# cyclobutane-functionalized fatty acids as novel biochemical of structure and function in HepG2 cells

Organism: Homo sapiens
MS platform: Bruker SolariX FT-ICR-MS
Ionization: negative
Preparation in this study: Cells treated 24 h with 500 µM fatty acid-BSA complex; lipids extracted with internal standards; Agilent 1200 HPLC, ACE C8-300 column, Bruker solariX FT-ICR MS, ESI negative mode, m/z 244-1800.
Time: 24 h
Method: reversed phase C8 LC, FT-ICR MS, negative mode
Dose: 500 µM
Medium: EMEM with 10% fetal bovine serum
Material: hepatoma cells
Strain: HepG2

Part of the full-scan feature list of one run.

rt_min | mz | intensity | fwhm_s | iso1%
26.03 | 1495.990 | 1.3e5 | 15 | -
26.03 | 370.257 | 7.2e4 | 5 | -
26.07 | 669.057 | 8.3e4 | 10 | -
26.09 | 989.665 | 1.1e5 | 8 | -
26.09 | 840.556 | 8.3e4 | 10 | -
26.10 | 1555.990 | 1.3e5 | 7 | -
26.12 | 768.554 | 9.5e4 | 12 | -
26.13 | 801.527 | 9.5e4 | 11 | -
26.13 | 250.186 | 8.5e4 | 10 | -
26.15 | 1527.034 | 1.3e5 | 6 | -
26.16 | 1051.697 | 1.4e5 | 8 | -
26.16 | 752.517 | 1.2e5 | 17 | -
26.16 | 770.532 | 1.1e5 | 17 | -
26.16 | 826.618 | 8.8e4 | 8 | -
26.19 | 787.511 | 9.8e4 | 15 | -
26.19 | 264.195 | 9.0e4 | 13 | -
26.22 | 792.553 | 1.4e5 | 6 | -
26.22 | 1582.002 | 9.8e4 | 8 | -
26.22 | 153.516 | 7.3e4 | 16 | -
26.22 | 383.291 | 7.1e4 | 4 | -
26.24 | 1538.020 | 1.3e5 | 21 | -
26.24 | 856.627 | 9.8e4 | 12 | -
26.25 | 650.559 | 9.4e4 | 13 | -
26.29 | 1523.016 | 1.4e5 | 6 | -
26.29 | 981.096 | 1.1e5 | 6 | -
26.34 | 845.512 | 1.2e5 | 7 | -
26.37 | 802.509 | 1.1e5 | 13 | -
26.41 | 802.569 | 1.1e5 | 7 | -
26.41 | 777.557 | 1.0e5 | 13 | -
26.43 | 803.562 | 1.2e5 | 28 | -
26.43 | 716.463 | 1.2e5 | 7 | -
26.43 | 819.552 | 1.1e5 | 16 | -
26.44 | 718.529 | 1.0e5 | 10 | -
26.46 | 486.724 | 9.3e4 | 13 | -
26.46 | 716.451 | 6.7e4 | 4 | -
26.47 | 335.584 | 1.1e5 | 8 | 63
26.47 | 495.395 | 8.2e4 | 9 | -
26.47 | 715.495 | 8.1e4 | 6 | -
26.47 | 239.519 | 6.3e4 | 6 | -
26.49 | 960.669 | 1.4e5 | 13 | -
26.49 | 878.567 | 1.3e5 | 10 | -
26.49 | 148.716 | 9.2e4 | 13 | -
26.49 | 143.311 | 7.5e4 | 11 | -
26.50 | 487.059 | 8.5e4 | 9 | -
26.52 | 1460.067 | 1.0e5 | 4 | -
26.52 | 358.257 | 1.0e5 | 17 | -
26.52 | 760.494 | 7.4e4 | 10 | -
26.53 | 371.766 | 1.1e5 | 13 | -
26.53 | 1569.124 | 1.1e5 | 5 | -
26.56 | 824.640 | 1.3e5 | 5 | -
26.56 | 642.527 | 1.1e5 | 4 | -
26.56 | 769.521 | 9.1e4 | 6 | -
26.56 | 777.557 | 8.6e4 | 4 | -
26.58 | 290.235 | 8.7e4 | 4 | -
26.59 | 1568.125 | 1.3e5 | 12 | -
26.59 | 830.560 | 1.2e5 | 14 | -
26.61 | 885.524 | 1.0e5 | 12 | -
26.61 | 260.141 | 8.8e4 | 8 | -
26.64 | 834.506 | 8.6e4 | 8 | -
26.67 | 250.185 | 6.8e4 | 24 | -
26.70 | 1560.037 | 1.1e5 | 8 | -
26.70 | 750.493 | 9.5e4 | 19 | -
26.73 | 981.096 | 1.3e5 | 22 | -
26.73 | 1009.688 | 1.3e5 | 7 | -
26.73 | 845.512 | 1.1e5 | 6 | -
26.74 | 1528.047 | 1.0e5 | 9 | -
26.76 | 1561.033 | 1.3e5 | 7 | -
26.76 | 708.599 | 1.2e5 | 13 | -
26.77 | 828.533 | 1.2e5 | 13 | -
26.77 | 776.476 | 1.1e5 | 9 | -
26.79 | 388.281 | 1.2e5 | 144 | -
26.79 | 802.580 | 7.2e4 | 7 | -
26.82 | 276.203 | 5.9e4 | 6 | -
26.83 | 747.529 | 1.4e5 | 5 | -
26.83 | 765.507 | 1.2e5 | 47 | -
26.85 | 802.569 | 1.3e5 | 42 | -
26.85 | 715.495 | 9.0e4 | 11 | -
26.85 | 818.548 | 7.9e4 | 8 | -
26.85 | 650.658 | 6.1e4 | 8 | -
26.91 | 777.556 | 1.1e5 | 10 | -
26.94 | 776.486 | 1.2e5 | 7 | -
26.95 | 819.528 | 1.3e5 | 12 | -
26.97 | 803.562 | 1.3e5 | 36 | -
26.97 | 747.529 | 1.2e5 | 8 | -
27.00 | 776.563 | 1.2e5 | 30 | -
27.01 | 981.096 | 1.2e5 | 21 | -
27.04 | 802.509 | 1.3e5 | 7 | -
27.06 | 1476.016 | 9.0e4 | 9 | -
27.06 | 153.719 | 7.4e4 | 9 | -
27.07 | 878.566 | 1.3e5 | 22 | -
27.07 | 776.476 | 8.5e4 | 9 | -
27.09 | 1553.053 | 1.2e5 | 13 | -
27.10 | 988.699 | 1.3e5 | 9 | -
27.10 | 269.485 | 9.1e4 | 11 | -
27.12 | 344.929 | 9.1e4 | 6 | -
27.12 | 384.272 | 8.5e4 | 12 | -
27.12 | 250.185 | 6.8e4 | 19 | -
27.13 | 739.492 | 7.6e4 | 5 | -
27.15 | 866.567 | 1.2e5 | 22 | -
27.19 | 401.289 | 5.8e4 | 19 | -
